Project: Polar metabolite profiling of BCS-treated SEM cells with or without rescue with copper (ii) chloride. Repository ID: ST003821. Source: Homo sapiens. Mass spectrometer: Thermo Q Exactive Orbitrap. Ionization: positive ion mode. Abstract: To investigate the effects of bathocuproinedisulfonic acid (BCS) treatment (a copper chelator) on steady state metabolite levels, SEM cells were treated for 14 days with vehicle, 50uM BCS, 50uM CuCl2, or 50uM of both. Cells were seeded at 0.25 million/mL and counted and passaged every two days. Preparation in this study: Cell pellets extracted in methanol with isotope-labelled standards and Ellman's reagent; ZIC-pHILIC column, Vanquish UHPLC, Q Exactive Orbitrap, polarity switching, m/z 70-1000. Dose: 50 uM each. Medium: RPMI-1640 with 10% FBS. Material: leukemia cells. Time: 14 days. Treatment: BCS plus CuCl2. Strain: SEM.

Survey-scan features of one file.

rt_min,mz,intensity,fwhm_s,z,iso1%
1.87,760.577,1.0e8,16,1,47
1.87,788.608,5.2e7,17,1,48
1.87,732.549,4.8e7,13,1,44
1.87,434.311,1.3e7,13,1,28
1.87,746.565,9.0e6,17,1,44
1.87,706.532,7.9e6,13,1,41
1.87,730.534,5.6e6,12,1,51
1.87,718.569,5.6e6,15,1,46
1.87,772.577,5.3e6,15,1,43
1.87,84.508,5.0e6,15,-,-
1.87,744.586,3.3e6,16,1,50
1.87,772.613,2.6e6,17,1,57
1.87,84.620,2.4e6,15,-,-
1.87,81.394,2.4e6,13,-,-
1.87,87.623,2.2e6,15,-,-
1.87,401.205,1.8e6,10,1,29
1.87,716.553,1.7e6,12,1,37
1.87,406.998,1.7e6,10,-,-
1.87,796.576,1.3e6,13,1,57
1.87,275.112,1.2e6,7,-,-
1.87,690.536,1.2e6,13,1,42
1.87,87.734,1.1e6,15,-,-
1.87,692.552,1.1e6,13,1,54
1.87,678.498,1.1e6,12,1,45
1.87,81.505,1.0e6,10,-,-
1.87,84.507,1.0e6,16,-,-
1.87,441.125,9.8e5,13,-,-
1.87,378.967,9.0e5,10,-,-
1.87,336.325,8.9e5,12,-,-
1.87,463.363,8.6e5,13,-,-
1.87,87.397,8.6e5,13,-,-
1.89,393.285,6.3e7,10,1,23
1.89,163.075,3.7e7,15,1,10
1.89,376.258,3.2e7,9,1,21
1.89,343.153,1.3e7,10,1,21
1.89,360.179,6.7e6,10,1,25
1.89,352.159,3.3e6,9,1,15
1.89,704.518,2.5e6,13,1,56
1.89,770.597,2.2e6,15,1,47
1.89,678.463,1.8e6,12,1,38
1.89,184.073,1.7e6,16,-,-
1.92,118.065,8.3e6,12,1,10
1.92,311.185,6.6e6,9,1,15
1.92,470.067,2.7e6,10,-,-
1.92,329.004,2.0e6,10,-,-
1.92,676.448,1.9e6,10,1,30
1.92,327.007,1.7e6,12,-,-
1.92,77.038,1.4e6,10,-,-
1.92,321.241,9.2e5,13,-,-
1.92,556.300,8.8e5,10,-,-
1.94,149.060,2.5e8,10,1,11
1.94,315.122,7.9e7,10,1,19
1.94,332.148,6.3e7,10,1,20
1.94,105.033,6.6e6,12,1,7
1.94,373.174,3.7e6,10,1,29
1.94,774.629,2.8e6,19,1,52
1.94,319.225,2.4e6,10,1,22
1.94,650.436,2.2e6,12,1,43
1.94,265.180,1.7e6,9,-,-
1.94,171.138,1.5e6,10,-,-
1.94,279.158,1.3e6,17,-,-
1.94,554.284,1.0e6,12,1,39
1.94,207.174,1.0e6,10,-,-
1.97,703.569,1.9e7,15,1,42
1.97,260.164,2.9e6,10,1,15
1.97,701.552,2.2e6,12,1,46
1.97,530.288,1.9e6,10,1,35
1.97,205.159,1.6e6,10,-,-
1.97,748.609,1.4e6,22,1,53
1.97,675.536,1.2e6,13,1,36
1.97,333.205,1.0e6,15,-,-
1.97,335.221,1.0e6,13,-,-
1.99,239.128,8.7e6,10,1,12
1.99,365.094,1.8e6,9,1,22
1.99,862.619,1.7e6,17,1,61
1.99,317.210,1.6e6,16,1,25
1.99,316.210,1.2e6,9,-,-
1.99,301.215,1.1e6,16,-,-
1.99,608.390,1.0e6,15,1,38
1.99,303.231,9.4e5,13,-,-
1.99,78.174,9.1e5,10,-,-
1.99,550.351,8.7e5,9,-,-
2.01,228.196,9.8e6,12,1,15
2.01,264.078,7.2e6,9,1,14
2.01,813.677,2.0e6,21,1,57
2.01,358.367,1.5e6,15,1,28
2.01,280.136,1.5e6,107,-,-
2.01,309.226,1.5e6,10,-,-
2.01,378.986,1.3e6,10,-,-
2.01,192.138,9.3e5,9,-,-
2.06,335.105,1.9e7,9,1,18
2.06,160.043,1.6e7,9,1,6
2.06,176.071,7.5e6,7,1,11
2.06,524.371,3.5e6,10,1,32
2.06,217.107,1.4e6,9,-,-
2.06,357.087,1.1e6,7,-,-
2.06,356.013,9.6e5,10,-,-
2.09,211.096,1.0e7,7,1,10
2.09,251.185,4.4e6,9,1,15
2.09,522.355,1.7e6,10,1,28
2.09,393.158,1.5e6,7,-,-
2.09,250.063,1.4e6,7,-,-
2.09,163.133,1.3e6,7,-,-
2.11,496.339,2.7e6,10,1,24
2.11,233.081,1.8e6,9,-,-
2.11,392.169,1.7e6,9,1,23
2.11,331.189,1.1e6,13,1,25
2.14,216.196,1.3e6,7,-,-
2.16,237.169,1.2e6,9,-,-
2.16,476.305,1.2e6,9,1,30
2.16,198.185,9.0e5,10,-,-
2.16,357.132,8.7e5,12,-,-
2.19,226.180,1.2e7,9,1,14
2.19,244.190,6.8e6,9,1,15
2.19,432.279,1.6e6,7,-,-
2.21,459.067,1.2e7,9,1,23
2.21,388.253,2.2e6,7,1,20
2.21,236.047,1.2e6,9,-,-
2.24,193.143,2.7e6,7,-,-
2.24,517.120,8.5e5,9,1,27
2.26,135.102,5.1e6,7,1,6
2.26,344.226,2.0e6,7,1,17
2.26,212.164,1.3e6,7,-,-
2.26,271.096,9.0e5,13,-,-
2.29,222.032,4.7e6,7,1,11
2.29,251.175,1.0e6,7,-,-
2.31,300.201,2.9e6,6,-,-
2.31,302.195,2.2e6,6,-,-
2.31,283.175,1.9e6,6,-,-
2.31,427.094,1.4e6,6,-,-
2.31,137.060,1.3e6,27,-,-
2.31,172.133,1.2e6,15,-,-
2.31,180.102,1.1e6,7,-,-
2.34,192.159,2.0e7,7,1,9
2.34,239.149,1.0e7,6,1,11
2.34,239.066,7.2e6,4,1,9
2.34,445.051,2.8e6,6,-,-
2.34,256.175,2.6e6,6,-,-
2.34,365.007,1.0e6,4,-,-
2.34,174.149,9.5e5,7,-,-
2.34,198.149,9.3e5,6,-,-
2.34,245.138,9.2e5,6,-,-
2.36,521.083,3.8e7,6,1,29
2.36,195.123,1.8e7,15,1,9
2.36,212.149,1.3e6,13,-,-
2.36,431.035,1.2e6,7,1,28
2.36,543.066,8.5e5,7,1,27
2.48,139.087,9.9e5,15,-,-
2.51,114.091,6.3e6,15,1,7
2.56,167.081,2.2e6,15,1,8
2.61,127.039,5.1e6,14,1,6
2.61,256.081,1.3e6,12,1,12
2.61,102.128,9.4e5,104,-,-
2.63,138.091,2.8e6,13,1,8
2.71,125.071,1.4e6,16,1,6
2.73,151.096,9.8e6,12,1,6
2.73,168.123,2.8e6,16,1,6
2.73,171.076,2.1e6,15,1,7
2.76,253.104,9.7e5,107,-,-
2.83,169.097,2.4e6,9,1,10
2.86,431.035,1.0e6,16,1,24
2.88,197.044,5.4e6,15,1,10
2.88,111.055,1.2e6,9,-,-
2.91,96.044,1.7e6,9,-,-
2.93,88.112,9.9e5,110,-,-
2.96,155.082,1.2e7,12,1,7
2.96,417.020,3.4e6,15,1,17
2.96,137.071,1.3e6,16,1,8
2.98,201.087,2.8e6,9,1,8
2.98,202.180,1.3e6,19,1,9
2.98,84.044,1.2e6,10,-,-
3.01,83.060,1.8e6,16,-,-
3.06,123.055,6.8e6,13,1,6
3.21,172.060,9.3e5,13,-,-
3.23,242.066,2.3e6,10,1,11
3.23,156.066,9.5e5,18,-,-
3.43,141.066,3.3e6,27,1,6
3.45,311.073,1.6e6,19,-,-
3.50,127.039,8.9e6,16,1,6
3.50,289.091,8.7e6,19,1,13
3.53,185.092,2.9e7,18,1,9
3.53,466.906,4.9e6,26,1,17
3.53,878.871,4.3e6,19,1,38
3.53,167.081,2.5e6,18,1,10
3.53,101.071,1.5e6,15,-,-
3.53,149.071,9.8e5,19,-,-
3.55,122.096,1.7e6,41,-,-
3.55,217.070,9.0e5,34,-,-
3.57,170.081,6.6e6,15,1,9
3.57,873.915,4.4e6,23,1,36
3.57,482.904,1.2e6,34,1,18
3.57,152.071,9.3e5,15,-,-
3.60,187.060,1.3e6,23,1,9
3.62,450.932,1.4e7,26,1,16
3.62,846.897,1.2e6,19,1,34
3.65,477.949,1.0e7,42,1,16
3.65,114.091,1.3e6,18,-,-
3.65,168.065,9.3e5,15,-,-
3.67,212.095,1.1e7,85,1,8
3.67,99.055,1.9e6,6,-,-
